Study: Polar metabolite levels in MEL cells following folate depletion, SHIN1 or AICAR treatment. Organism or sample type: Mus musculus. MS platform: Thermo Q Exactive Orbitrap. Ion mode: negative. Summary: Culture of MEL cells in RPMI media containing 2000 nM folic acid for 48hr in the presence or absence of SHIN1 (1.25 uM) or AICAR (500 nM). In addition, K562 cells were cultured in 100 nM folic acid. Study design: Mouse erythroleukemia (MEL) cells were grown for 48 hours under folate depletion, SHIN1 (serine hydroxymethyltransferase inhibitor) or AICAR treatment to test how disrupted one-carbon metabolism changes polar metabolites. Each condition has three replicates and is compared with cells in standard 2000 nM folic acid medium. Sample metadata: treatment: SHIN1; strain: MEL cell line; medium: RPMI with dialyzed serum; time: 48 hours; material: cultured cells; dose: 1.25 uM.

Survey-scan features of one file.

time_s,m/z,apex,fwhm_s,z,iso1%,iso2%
11,96.977,1.5e5,9,-,-,-
15,76.970,2.9e5,11,-,-,-
15,95.980,2.4e5,14,-,-,-
15,96.977,1.5e5,9,-,-,-
21,94.993,6.8e4,21,-,-,-
31,105.019,2.0e5,15,-,-,-
32,95.980,2.3e5,14,-,-,-
35,96.977,1.7e5,23,-,-,-
41,95.980,2.2e5,8,-,-,-
44,116.928,4.0e5,45,-,-,-
46,95.980,2.4e5,9,-,-,-
50,105.019,2.0e5,29,1,5,-
55,94.993,6.2e4,18,-,-,-
64,76.970,3.1e5,45,-,-,-
64,105.019,1.9e5,8,-,-,-
65,96.977,1.6e5,12,-,-,-
68,146.966,1.1e5,6,-,-,-
71,76.970,3.1e5,14,-,-,-
71,95.980,2.5e5,30,-,-,-
71,94.993,6.2e4,18,-,-,-
76,135.030,4.6e5,9,-,-,-
89,116.959,1.4e5,166,-,-,-
89,232.924,1.1e5,6,-,-,-
89,85.999,9.7e4,50,-,-,-
89,146.966,9.2e4,6,-,-,-
94,116.928,3.2e5,12,-,-,-
97,141.923,8.9e4,61,-,-,-
98,773.537,4.2e5,13,1,52,-
98,793.505,3.1e5,10,1,51,-
98,745.504,2.2e5,12,-,-,-
98,907.536,2.2e5,13,1,56,-
98,791.490,1.7e5,12,1,41,-
98,843.522,1.3e5,10,1,54,-
98,817.505,1.2e5,12,1,57,-
98,771.521,1.1e5,10,1,77,-
98,580.364,7.8e4,16,2,82,-
98,797.536,7.8e4,12,1,72,-
98,845.535,6.4e4,10,1,65,-
100,834.530,7.1e5,13,1,73,-
100,909.552,6.5e5,13,1,54,-
100,747.520,6.2e5,14,1,69,-
100,808.516,5.5e5,13,1,49,-
100,911.567,5.3e5,16,1,50,22
100,832.515,4.0e5,10,-,-,-
100,806.501,3.9e5,13,1,57,-
100,833.520,3.7e5,14,-,-,-
100,810.534,3.1e5,13,1,47,-
100,465.304,2.6e5,10,1,30,-
100,784.517,2.5e5,16,1,52,-
100,881.522,2.4e5,12,1,51,-
100,416.760,1.6e5,13,2,53,-
100,379.753,1.2e5,17,-,-,-
100,415.753,1.0e5,10,2,48,-
100,719.489,1.0e5,12,-,-,-
100,463.264,8.5e4,10,2,40,-
100,856.514,8.0e4,9,-,-,-
100,404.760,7.9e4,12,2,55,-
100,855.506,7.4e4,14,-,-,-
100,378.745,6.7e4,10,-,-,-
100,873.552,6.5e4,17,-,-,-
100,880.516,6.5e4,12,-,-,-
100,871.538,6.2e4,16,1,51,-
101,861.553,4.8e5,20,1,58,-
101,945.358,4.0e5,12,1,68,19
101,760.518,3.5e5,22,1,46,-
101,782.501,3.3e5,14,1,51,-
101,473.282,2.9e5,12,1,30,-
101,857.522,2.8e5,14,1,49,-
101,859.537,2.6e5,17,1,55,-
101,488.757,1.8e5,14,2,54,-
101,684.265,1.6e5,9,-,-,-
101,720.499,1.4e5,19,1,74,-
101,403.753,1.4e5,12,2,59,-
101,462.256,9.8e4,12,2,58,-
101,417.768,8.9e4,12,2,52,-
101,392.760,8.9e4,17,-,-,-
101,656.232,8.1e4,9,-,-,-
101,390.745,7.5e4,10,-,-,-
101,365.737,7.3e4,13,-,-,-
101,402.745,7.1e4,13,2,58,-
101,780.485,6.7e4,12,-,-,-
101,501.765,6.4e4,12,2,63,-
103,365.342,5.7e5,13,1,31,-
103,367.358,3.2e5,14,1,29,-
103,732.484,2.7e5,17,1,44,14
103,786.533,2.4e5,19,1,48,107
103,758.501,2.3e5,17,1,45,-
103,697.294,2.1e5,9,1,36,-
103,812.548,1.6e5,17,1,37,21
103,713.011,1.5e5,10,-,-,-
103,273.126,1.3e5,10,-,-,-
103,712.295,1.2e5,10,1,32,-
103,800.992,1.1e5,9,-,-,-
103,449.249,8.6e4,10,2,54,-
103,425.257,8.6e4,12,-,-,-
103,393.374,7.3e4,14,-,-,-
103,391.753,6.5e4,13,2,63,-
104,764.527,7.8e5,19,1,45,42
104,339.200,5.4e5,13,1,22,-
104,762.512,4.5e5,16,1,45,-
104,736.495,2.3e5,17,1,52,-
104,313.078,2.2e5,17,1,19,17
104,339.327,2.2e5,14,1,31,-
104,746.513,2.1e5,16,-,-,-
104,894.588,1.5e5,17,1,54,-
104,381.231,1.5e5,12,1,21,-
104,534.488,1.3e5,12,1,37,-
104,311.295,1.2e5,13,-,-,-
104,864.576,8.4e4,35,-,-,-
104,522.488,7.2e4,14,-,-,-
104,337.311,7.0e4,13,-,-,-
105,293.176,9.1e5,42,-,-,-
105,353.200,5.5e5,11,1,16,-
105,790.526,4.2e5,16,1,44,-
105,397.226,3.2e5,13,1,23,-
105,337.205,2.6e5,12,1,16,-
105,866.559,2.3e5,16,1,53,-
105,892.573,2.1e5,16,1,49,-
105,441.252,1.8e5,13,1,16,-
105,714.510,1.7e5,23,1,42,-
105,564.537,1.6e5,16,-,-,-
105,311.099,1.5e5,11,-,-,-
105,889.580,1.3e5,27,1,41,-
105,279.163,9.8e4,11,-,-,-
105,485.278,8.6e4,13,-,-,-
105,329.191,7.3e4,17,-,-,-
105,353.342,7.2e4,13,-,-,-
105,307.194,6.9e4,12,-,-,-
105,562.521,6.8e4,14,-,-,-
105,571.165,6.3e4,13,-,-,-
105,508.473,6.1e4,13,-,-,-
107,536.504,9.2e5,16,1,41,6
107,309.174,8.9e5,11,1,16,-
107,738.512,5.4e5,19,1,42,-
107,844.575,4.8e5,20,1,47,-
107,297.153,3.5e5,11,1,16,-
107,868.574,3.4e5,17,1,51,-
107,644.600,3.1e5,20,1,53,-
107,435.957,2.9e5,10,-,-,-
107,336.327,2.8e5,14,1,23,-
107,816.542,2.8e5,17,1,39,-
107,832.573,1.7e5,19,1,40,-
107,388.155,1.6e5,13,1,27,-
107,870.589,1.5e5,17,1,44,-
107,840.543,1.5e5,17,1,47,-
107,778.528,1.2e5,16,1,37,-
107,79.957,1.0e5,7,-,-,-
107,804.542,1.0e5,17,1,42,-
107,726.546,8.5e4,79,-,-,-
107,828.579,6.7e4,20,1,57,-
107,509.288,6.1e4,10,-,-,-
108,842.559,2.9e5,16,1,51,-
108,722.515,2.8e5,25,1,43,-
108,277.184,2.1e5,10,-,-,-
108,806.558,1.9e5,32,-,-,-
108,269.248,1.6e5,14,-,-,-
108,742.541,1.3e5,45,1,43,-
108,716.525,1.3e5,66,-,-,-
108,689.476,1.1e5,11,-,-,-
108,671.466,9.4e4,27,1,58,-
108,599.500,8.3e4,25,1,44,-
108,776.556,7.0e4,29,1,46,-
108,699.496,6.9e4,32,1,69,-
108,327.232,6.1e4,20,-,-,-
110,280.952,5.0e5,7,-,-,-
110,369.980,5.0e5,9,-,-,-
110,253.217,4.5e5,13,1,16,-
110,315.290,4.1e5,14,1,27,-
110,863.567,2.0e5,29,-,-,-
110,724.531,1.7e5,39,1,41,-
110,341.306,1.5e5,14,-,-,-
110,343.322,1.5e5,13,-,-,-
110,750.548,1.5e5,42,1,57,-
110,618.584,1.4e5,23,1,53,-
110,291.199,1.3e5,11,-,-,-
110,243.123,1.3e5,10,-,-,-
110,267.232,1.1e5,13,-,-,-
110,436.244,1.1e5,13,-,-,-
110,640.401,7.2e4,6,-,-,-
110,311.974,6.8e4,14,-,-,-
110,645.451,6.6e4,32,1,38,-
111,227.201,5.8e5,13,1,14,-
111,241.217,3.1e5,12,-,-,-
111,778.564,2.3e5,33,1,49,-
111,218.986,2.2e5,13,-,-,-
111,196.984,2.0e5,12,-,-,-
111,804.579,1.8e5,36,1,66,-
111,390.239,1.8e5,13,1,25,-
111,389.327,1.5e5,14,1,24,-
111,279.233,1.3e5,19,-,-,-
111,767.536,1.3e5,37,-,-,-
111,632.600,1.1e5,26,1,47,-
111,698.515,1.1e5,39,1,31,-
111,688.495,1.1e5,27,-,-,-
111,447.134,1.0e5,12,-,-,-
111,269.211,1.0e5,10,-,-,-
111,482.175,9.7e4,9,-,-,-
111,297.243,9.4e4,14,-,-,-
111,830.593,8.8e4,30,1,58,-
111,701.535,6.9e4,68,-,-,-
